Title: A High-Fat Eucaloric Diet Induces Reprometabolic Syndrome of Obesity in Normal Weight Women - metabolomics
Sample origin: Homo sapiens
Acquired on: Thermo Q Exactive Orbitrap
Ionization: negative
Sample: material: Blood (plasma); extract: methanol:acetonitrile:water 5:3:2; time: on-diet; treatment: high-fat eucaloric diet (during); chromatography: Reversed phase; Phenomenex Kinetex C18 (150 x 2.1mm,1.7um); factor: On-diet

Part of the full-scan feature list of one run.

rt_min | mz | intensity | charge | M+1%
0.66 | 85.003 | 3.9e5 | - | -
0.66 | 310.126 | 4.4e5 | 1 | 11
0.66 | 130.061 | 3.9e5 | - | -
0.67 | 114.055 | 1.9e6 | 1 | 6
0.67 | 163.060 | 6.5e5 | - | -
0.67 | 209.066 | 6.3e5 | 1 | 6
0.67 | 206.103 | 3.7e5 | 1 | 9
0.68 | 89.023 | 3.0e6 | - | -
0.69 | 116.070 | 1.1e7 | 1 | 6
0.69 | 172.991 | 4.5e6 | 1 | 7
0.69 | 180.066 | 4.3e6 | 1 | 9
0.69 | 112.050 | 2.4e6 | 1 | 5
0.69 | 243.062 | 8.9e5 | 1 | 10
0.69 | 148.043 | 6.5e5 | - | -
0.69 | 263.104 | 6.1e5 | - | -
0.69 | 286.998 | 6.0e5 | 1 | 9
0.69 | 128.070 | 5.8e5 | - | -
0.71 | 94.979 | 2.9e6 | - | -
0.72 | 154.061 | 7.3e5 | 1 | 7
0.77 | 194.905 | 1.6e6 | - | -
0.77 | 94.979 | 2.6e6 | - | -
0.77 | 83.024 | 1.1e6 | - | -
0.81 | 130.086 | 2.6e6 | 1 | 6
0.84 | 116.927 | 6.9e6 | - | -
0.85 | 94.979 | 2.8e6 | - | -
0.85 | 83.024 | 1.4e6 | - | -
0.86 | 83.024 | 1.2e6 | - | -
0.93 | 212.002 | 3.3e5 | 1 | 9
1.00 | 83.024 | 1.9e6 | - | -
1.09 | 94.979 | 2.6e6 | - | -
1.13 | 172.957 | 1.9e6 | - | -
1.14 | 116.927 | 8.6e6 | 1 | 0
1.14 | 83.024 | 1.9e6 | - | -
1.14 | 140.985 | 1.2e6 | - | -
1.14 | 117.927 | 9.8e5 | 1 | 8
1.14 | 164.071 | 9.5e5 | 1 | 10
1.14 | 114.933 | 4.4e5 | - | -
1.19 | 94.979 | 3.1e6 | - | -
1.19 | 83.024 | 1.9e6 | - | -
1.28 | 94.979 | 2.4e6 | - | -
1.30 | 83.024 | 1.5e6 | - | -
1.31 | 94.979 | 3.3e6 | - | -
1.31 | 187.006 | 2.5e6 | 1 | 7
1.31 | 83.024 | 1.9e6 | - | -
1.31 | 91.002 | 5.8e5 | - | -
1.31 | 85.003 | 3.4e5 | 1 | 3
1.38 | 84.989 | 4.0e5 | - | -
1.39 | 134.972 | 4.4e5 | - | -
1.41 | 162.967 | 1.3e6 | 1 | 1
1.41 | 84.989 | 8.0e5 | 1 | 1
1.41 | 190.954 | 4.6e5 | - | -
1.41 | 218.950 | 8.9e5 | 1 | 3
1.43 | 286.938 | 4.8e5 | 1 | 5
1.45 | 288.953 | 8.0e5 | 1 | 5
1.45 | 152.977 | 6.8e5 | - | -
1.45 | 220.965 | 5.7e5 | 1 | 3
1.45 | 356.941 | 4.7e5 | 1 | 5
1.45 | 354.925 | 4.6e5 | 1 | 6
1.45 | 422.913 | 3.3e5 | 1 | 8
1.45 | 490.900 | 3.3e5 | 1 | 8
1.45 | 112.984 | 1.4e7 | - | -
1.49 | 248.961 | 3.7e6 | - | -
1.49 | 180.972 | 2.3e6 | - | -
1.49 | 316.948 | 2.2e6 | 1 | 6
1.49 | 384.936 | 9.9e5 | 1 | 7
1.49 | 466.939 | 6.4e5 | 1 | 10
1.49 | 452.923 | 6.1e5 | 1 | 8
1.49 | 520.911 | 3.8e5 | 1 | 9
1.49 | 534.926 | 3.6e5 | 1 | 11
1.53 | 262.976 | 2.3e6 | 1 | 6
1.53 | 330.964 | 1.7e6 | 1 | 6
1.53 | 344.980 | 1.3e6 | 1 | 7
1.53 | 398.951 | 9.1e5 | 1 | 8
1.53 | 412.967 | 7.7e5 | - | -
1.53 | 426.983 | 5.7e5 | 1 | 10
1.53 | 480.955 | 5.7e5 | 1 | 10
1.53 | 494.970 | 4.1e5 | 1 | 12
1.53 | 548.942 | 3.5e5 | 1 | 12
1.54 | 276.992 | 1.6e6 | 1 | 7
1.54 | 291.008 | 9.5e5 | 1 | 7
1.54 | 358.995 | 8.2e5 | 1 | 10
1.54 | 223.020 | 5.4e5 | 1 | 8
1.54 | 373.011 | 4.0e5 | 1 | 9
1.54 | 305.024 | 3.4e5 | 1 | 8
1.55 | 209.004 | 1.0e6 | 1 | 6
1.57 | 127.000 | 1.3e7 | 1 | 3
1.57 | 141.016 | 8.3e6 | 1 | 5
1.57 | 194.988 | 1.5e6 | 1 | 4
1.57 | 360.954 | 4.4e5 | 1 | 10
1.57 | 113.988 | 4.3e5 | - | -
1.57 | 414.925 | 4.0e5 | 1 | 7
1.57 | 482.913 | 3.3e5 | 1 | 12
1.57 | 346.938 | 5.5e5 | 1 | 8
1.57 | 278.950 | 4.8e5 | 1 | 5
1.57 | 400.910 | 4.0e5 | 1 | 7
1.59 | 332.922 | 6.7e5 | - | -
1.60 | 264.935 | 1.1e6 | 1 | 4
1.60 | 348.896 | 4.6e5 | 1 | 7
1.61 | 156.990 | 3.6e5 | 1 | 6
1.61 | 142.974 | 8.2e5 | 1 | 3
1.61 | 196.946 | 5.5e5 | 1 | 4
1.61 | 280.909 | 5.0e5 | 1 | 5
1.62 | 128.958 | 3.9e6 | 1 | 2
1.63 | 178.941 | 3.3e5 | - | -
1.64 | 94.979 | 9.5e5 | - | -
1.67 | 116.927 | 7.1e6 | - | -
1.67 | 83.024 | 1.7e6 | - | -
1.68 | 84.989 | 4.0e5 | - | -
1.69 | 173.104 | 4.7e5 | 1 | 7
1.71 | 94.979 | 2.1e6 | - | -
1.71 | 239.092 | 2.6e6 | 1 | 13
1.73 | 224.062 | 8.4e5 | 2 | 23
1.73 | 238.077 | 5.2e5 | - | -
1.74 | 83.024 | 3.6e6 | - | -
1.74 | 199.007 | 1.5e6 | - | -
1.74 | 239.085 | 1.3e6 | 2 | 23
1.74 | 157.086 | 9.9e5 | - | -
1.74 | 103.014 | 8.7e5 | - | -
1.74 | 68.013 | 8.5e5 | 1 | 3
1.74 | 221.082 | 7.0e5 | - | -
1.74 | 113.034 | 5.0e5 | - | -
1.74 | 98.023 | 4.7e5 | - | -
1.74 | 171.102 | 4.3e5 | 1 | 9
1.74 | 118.926 | 4.1e5 | - | -
1.74 | 86.023 | 3.9e5 | - | -
1.74 | 107.024 | 3.3e5 | - | -
1.75 | 203.082 | 7.8e6 | 1 | 12
1.75 | 271.070 | 5.9e5 | 1 | 11
1.75 | 245.049 | 1.0e6 | - | -
1.75 | 193.099 | 6.6e5 | - | -
1.75 | 173.118 | 5.0e5 | 1 | 8
1.76 | 263.628 | 3.7e5 | - | -
1.76 | 118.926 | 5.0e5 | - | -
1.76 | 136.051 | 4.9e5 | 1 | 7
1.76 | 122.035 | 4.6e5 | 1 | 5
1.76 | 148.051 | 3.5e5 | - | -
1.78 | 172.957 | 1.4e6 | - | -
1.78 | 185.118 | 4.8e5 | 1 | 11
1.79 | 367.159 | 2.1e6 | 1 | 21
1.79 | 162.967 | 9.5e5 | - | -
1.79 | 187.133 | 4.6e5 | 1 | 14
1.79 | 134.972 | 4.0e5 | - | -
1.79 | 144.922 | 3.8e5 | - | -
1.80 | 94.979 | 3.1e6 | - | -
1.80 | 369.175 | 2.4e6 | 1 | 23
1.80 | 140.985 | 1.4e6 | - | -
1.80 | 84.989 | 6.1e5 | - | -
1.80 | 155.001 | 5.7e5 | - | -
1.80 | 118.926 | 6.4e5 | - | -
1.80 | 129.091 | 3.6e5 | 1 | 7
1.80 | 397.206 | 3.3e5 | 1 | 24
1.81 | 399.222 | 7.2e5 | 1 | 27
1.81 | 449.151 | 3.4e5 | 1 | 22
1.82 | 448.308 | 4.1e5 | 1 | 34
1.82 | 89.023 | 3.9e5 | - | -
1.83 | 624.316 | 5.3e5 | 1 | 28
1.83 | 157.068 | 3.3e5 | - | -
1.84 | 114.933 | 1.4e6 | - | -
1.84 | 194.905 | 1.3e6 | - | -
1.84 | 91.002 | 9.8e5 | - | -
1.84 | 175.079 | 5.1e5 | 1 | 14
1.84 | 135.970 | 3.5e5 | - | -
1.84 | 216.853 | 3.4e5 | - | -
1.84 | 121.028 | 1.2e6 | - | -
1.84 | 71.012 | 4.1e5 | - | -
1.85 | 83.024 | 2.3e6 | - | -
1.86 | 116.927 | 2.9e7 | 1 | 0
1.86 | 299.045 | 9.3e6 | - | -
1.86 | 363.061 | 2.3e6 | - | -
1.86 | 345.050 | 1.9e6 | 1 | 21
1.86 | 307.065 | 1.6e6 | 1 | 10
1.86 | 377.022 | 1.6e6 | 1 | 21
1.86 | 300.044 | 1.3e6 | 1 | 11
1.86 | 301.041 | 9.8e5 | - | -
1.86 | 367.032 | 9.0e5 | 1 | 17
1.86 | 261.060 | 6.0e5 | - | -
1.86 | 285.070 | 5.2e5 | - | -
1.86 | 359.066 | 3.7e5 | - | -
1.86 | 353.032 | 3.3e5 | 1 | 15
1.86 | 242.176 | 3.3e6 | 1 | 14
1.86 | 221.067 | 1.7e6 | 1 | 6
1.86 | 146.024 | 5.0e5 | 1 | 9
1.86 | 359.011 | 4.0e5 | 1 | 18
1.88 | 443.142 | 4.2e6 | 1 | 30
1.88 | 265.148 | 2.6e6 | 1 | 14
1.88 | 277.052 | 1.5e6 | - | -
1.88 | 339.003 | 1.3e6 | 1 | 26
1.88 | 285.083 | 9.5e7 | 1 | 10
1.88 | 239.078 | 7.6e7 | 1 | 3
1.88 | 299.099 | 2.3e7 | 1 | 8
1.88 | 240.077 | 5.8e6 | 1 | 18
1.88 | 275.055 | 4.3e6 | - | -
1.88 | 267.073 | 1.5e6 | 1 | 6
1.88 | 297.153 | 1.5e6 | 1 | 18
1.88 | 277.185 | 6.2e5 | 1 | 16
1.88 | 76.969 | 5.6e5 | - | -
1.88 | 503.109 | 4.6e5 | - | -
1.88 | 357.014 | 3.4e5 | - | -
1.90 | 83.024 | 2.6e6 | - | -
1.90 | 127.000 | 1.6e6 | - | -
1.90 | 302.074 | 7.5e5 | - | -
1.90 | 608.321 | 5.9e5 | 1 | 32
1.90 | 664.348 | 3.3e5 | 1 | 36
1.90 | 144.044 | 1.1e6 | 1 | 11
1.91 | 311.169 | 3.4e6 | 1 | 19
1.91 | 134.894 | 2.2e6 | - | -
1.91 | 136.891 | 6.9e5 | - | -
1.91 | 309.174 | 5.7e5 | - | -
1.91 | 165.040 | 4.7e5 | - | -
1.91 | 291.200 | 3.5e5 | 1 | 18
1.92 | 353.201 | 3.3e5 | 1 | 14
1.93 | 476.279 | 9.2e5 | 1 | 25
1.93 | 243.160 | 4.0e5 | 1 | 15
1.94 | 239.068 | 7.9e5 | 1 | 9
1.94 | 293.180 | 5.4e5 | 1 | 14
1.94 | 325.185 | 3.2e6 | 1 | 21
1.95 | 267.124 | 7.5e5 | 1 | 17
1.96 | 161.099 | 2.0e6 | 1 | 8
1.96 | 339.200 | 1.6e6 | 1 | 21
1.96 | 165.091 | 6.5e5 | 1 | 10
1.96 | 237.098 | 4.9e5 | - | -
1.97 | 221.121 | 8.5e6 | 1 | 8
1.97 | 207.105 | 5.6e6 | 1 | 8
1.97 | 158.060 | 1.3e6 | 1 | 10
1.97 | 283.104 | 9.4e5 | 1 | 7
1.97 | 793.927 | 3.6e5 | 2 | 81
1.98 | 878.499 | 7.2e5 | 1 | 57
1.98 | 524.279 | 3.7e5 | 1 | 30
1.98 | 564.331 | 3.2e6 | - | -
2.00 | 565.335 | 1.0e6 | 1 | 21
2.00 | 578.347 | 9.4e5 | 1 | 33
2.01 | 478.295 | 7.2e5 | 1 | 29
2.04 | 106.040 | 4.5e6 | - | -
2.05 | 116.927 | 1.5e7 | - | -
2.05 | 100.932 | 6.1e5 | - | -
2.05 | 144.922 | 4.0e5 | - | -
2.05 | 443.142 | 1.2e6 | 1 | 29
2.08 | 239.060 | 5.6e6 | 1 | 2
2.08 | 143.107 | 1.7e6 | 1 | 9
2.08 | 141.016 | 1.3e6 | - | -
2.08 | 223.028 | 9.9e5 | - | -
2.08 | 240.058 | 6.9e5 | 1 | 12
2.08 | 802.562 | 4.3e5 | 1 | 45
2.08 | 215.165 | 3.9e5 | 1 | 13
2.09 | 429.181 | 2.8e6 | 1 | 27
2.09 | 405.268 | 8.0e5 | - | -
2.09 | 357.123 | 4.5e5 | 1 | 18
2.09 | 465.305 | 4.0e5 | 1 | 34
2.09 | 419.152 | 3.9e5 | - | -
2.10 | 160.956 | 4.8e5 | - | -
2.10 | 162.953 | 3.2e5 | - | -
2.10 | 443.196 | 4.6e5 | 1 | 29
2.11 | 106.040 | 9.5e6 | - | -
2.11 | 83.024 | 3.4e6 | - | -
2.13 | 445.201 | 4.3e5 | 1 | 22
2.14 | 431.185 | 1.4e6 | 1 | 22
2.14 | 227.165 | 8.3e5 | 1 | 16
2.14 | 222.077 | 4.8e5 | 1 | 10
2.16 | 365.165 | 4.3e6 | 1 | 20
2.16 | 411.170 | 2.3e6 | 1 | 26
2.16 | 383.175 | 1.1e6 | 1 | 22
2.16 | 489.148 | 9.9e5 | 1 | 32
2.16 | 446.171 | 8.5e5 | 1 | 28
2.16 | 403.253 | 4.8e5 | - | -
2.16 | 391.289 | 4.8e5 | 1 | 21
2.16 | 437.291 | 3.7e5 | 1 | 33
2.16 | 503.163 | 3.4e5 | - | -
2.16 | 194.082 | 5.9e5 | - | -
2.16 | 169.123 | 5.9e5 | 1 | 11
2.17 | 106.040 | 1.3e7 | - | -
2.17 | 157.122 | 6.8e6 | 1 | 10
2.18 | 83.024 | 5.0e6 | - | -
2.19 | 791.544 | 1.4e6 | - | -
2.19 | 766.540 | 1.2e6 | 1 | 48
2.19 | 774.545 | 7.7e5 | - | -
2.20 | 106.040 | 2.2e7 | - | -
2.20 | 313.079 | 2.1e6 | - | -
2.20 | 314.078 | 4.2e5 | - | -
2.21 | 83.024 | 5.5e6 | - | -
2.22 | 351.203 | 8.5e6 | 1 | 18
2.22 | 311.223 | 6.0e5 | 1 | 22
2.23 | 775.549 | 4.2e5 | - | -
2.23 | 183.138 | 3.3e5 | - | -
2.23 | 790.540 | 2.7e6 | - | -
2.23 | 788.525 | 4.5e5 | 1 | 52
2.23 | 792.547 | 4.2e5 | - | -
2.25 | 171.138 | 4.8e6 | 1 | 10
2.25 | 122.035 | 8.2e5 | - | -
2.26 | 106.040 | 2.6e7 | - | -
2.27 | 271.228 | 3.3e5 | - | -
2.28 | 365.219 | 2.2e6 | 1 | 20
2.28 | 305.198 | 1.4e6 | - | -
2.28 | 389.275 | 5.0e5 | - | -
2.28 | 269.213 | 4.6e5 | 1 | 19
2.29 | 122.071 | 5.0e5 | - | -
2.29 | 214.109 | 4.6e5 | - | -
2.29 | 135.055 | 4.2e5 | - | -
2.29 | 110.071 | 3.4e5 | - | -
2.29 | 106.040 | 3.6e7 | - | -
2.29 | 108.055 | 8.9e5 | - | -
2.29 | 425.186 | 5.1e5 | - | -
2.29 | 100.998 | 4.5e5 | - | -
2.31 | 134.071 | 1.4e6 | - | -
2.31 | 187.098 | 4.1e5 | - | -
2.31 | 165.040 | 1.9e6 | - | -
2.31 | 215.105 | 5.2e5 | - | -
2.31 | 202.109 | 3.9e5 | - | -
2.32 | 763.512 | 5.8e5 | - | -
2.32 | 185.154 | 4.8e5 | - | -
2.34 | 149.082 | 5.9e5 | - | -
2.34 | 133.059 | 4.9e5 | - | -
2.34 | 253.121 | 3.7e5 | - | -
2.34 | 115.029 | 4.1e5 | - | -
2.34 | 117.045 | 3.7e5 | - | -
2.35 | 408.268 | 3.6e5 | - | -
2.37 | 250.145 | 3.3e5 | - | -
2.38 | 83.024 | 8.2e6 | - | -
2.38 | 106.040 | 4.7e7 | - | -
2.39 | 201.078 | 4.1e5 | - | -
2.40 | 467.287 | 7.3e6 | - | -
2.40 | 407.266 | 1.6e6 | - | -
2.41 | 251.105 | 4.8e5 | - | -
2.41 | 175.098 | 3.8e5 | - | -
2.41 | 116.927 | 1.6e7 | - | -
2.41 | 453.271 | 1.1e7 | 1 | 28
2.41 | 132.056 | 6.7e6 | - | -
2.41 | 147.067 | 3.7e6 | 1 | 7
2.41 | 159.067 | 3.4e6 | 1 | 9
2.41 | 171.067 | 3.3e6 | 1 | 12
2.41 | 186.078 | 3.2e6 | 1 | 10
2.41 | 199.170 | 3.1e6 | 1 | 11
2.41 | 144.056 | 2.0e6 | - | -
2.41 | 150.066 | 1.8e6 | - | -
2.41 | 161.082 | 1.8e6 | - | -
2.41 | 173.082 | 1.8e6 | 1 | 11
2.41 | 146.071 | 1.8e6 | - | -
2.41 | 148.051 | 1.7e6 | 1 | 8
2.41 | 200.094 | 1.7e6 | - | -
2.41 | 135.066 | 1.6e6 | - | -
2.41 | 225.089 | 1.5e6 | 1 | 14
2.41 | 174.078 | 1.3e6 | - | -
2.41 | 188.093 | 1.2e6 | - | -
2.41 | 177.077 | 1.1e6 | 1 | 10
2.41 | 212.094 | 1.1e6 | - | -
2.41 | 175.062 | 1.0e6 | - | -
2.41 | 162.066 | 9.5e5 | - | -
2.41 | 227.105 | 9.2e5 | - | -
2.41 | 189.078 | 8.5e5 | - | -
2.41 | 156.056 | 8.1e5 | - | -
2.41 | 201.089 | 7.3e5 | - | -
2.41 | 142.040 | 5.8e5 | - | -
2.41 | 216.089 | 5.7e5 | - | -
2.41 | 187.062 | 5.7e5 | - | -
2.41 | 121.039 | 5.7e5 | - | -
2.41 | 266.116 | 5.5e5 | - | -
2.41 | 176.093 | 4.7e5 | - | -
2.41 | 224.094 | 4.7e5 | - | -
2.41 | 469.285 | 4.4e5 | - | -
2.41 | 214.073 | 4.3e5 | - | -
2.41 | 240.100 | 4.1e5 | - | -
2.41 | 243.100 | 4.1e5 | - | -
2.41 | 254.116 | 4.1e5 | - | -
2.41 | 197.083 | 3.9e5 | - | -
2.41 | 203.093 | 3.6e5 | - | -
2.41 | 226.110 | 3.4e5 | - | -
2.41 | 218.104 | 3.3e5 | - | -
2.42 | 468.289 | 2.1e6 | - | -
2.42 | 297.244 | 3.9e5 | 1 | 24
2.42 | 124.014 | 3.5e5 | - | -
2.44 | 133.040 | 4.1e5 | - | -
2.44 | 106.036 | 3.7e5 | - | -
2.45 | 116.927 | 1.6e7 | - | -
2.45 | 123.055 | 1.7e6 | - | -
2.45 | 185.083 | 1.1e6 | - | -
2.45 | 210.078 | 9.0e5 | 1 | 12
2.45 | 205.073 | 7.8e5 | - | -
2.45 | 162.078 | 7.5e5 | - | -
2.45 | 165.077 | 7.3e5 | - | -
2.45 | 158.071 | 7.0e5 | - | -
2.45 | 202.073 | 6.7e5 | - | -
2.45 | 225.186 | 5.4e5 | - | -
2.45 | 160.051 | 5.2e5 | - | -
2.45 | 190.073 | 4.8e5 | - | -
2.45 | 191.093 | 4.2e5 | - | -
2.45 | 228.089 | 4.1e5 | - | -
2.45 | 229.084 | 3.7e5 | - | -
2.45 | 121.059 | 3.5e5 | - | -
2.45 | 278.116 | 3.3e5 | - | -
2.46 | 83.024 | 7.3e6 | - | -
2.46 | 239.060 | 6.6e5 | - | -
2.47 | 80.024 | 7.3e5 | - | -
2.47 | 106.040 | 6.3e7 | - | -
2.47 | 83.024 | 8.6e6 | - | -
2.47 | 120.055 | 3.9e6 | - | -
2.47 | 109.039 | 3.6e6 | - | -
2.47 | 124.050 | 3.4e6 | 1 | 6
2.47 | 91.029 | 3.3e6 | 1 | 6
2.47 | 136.050 | 1.9e6 | - | -
2.47 | 96.055 | 1.1e6 | - | -
2.47 | 105.044 | 1.0e6 | 1 | 10
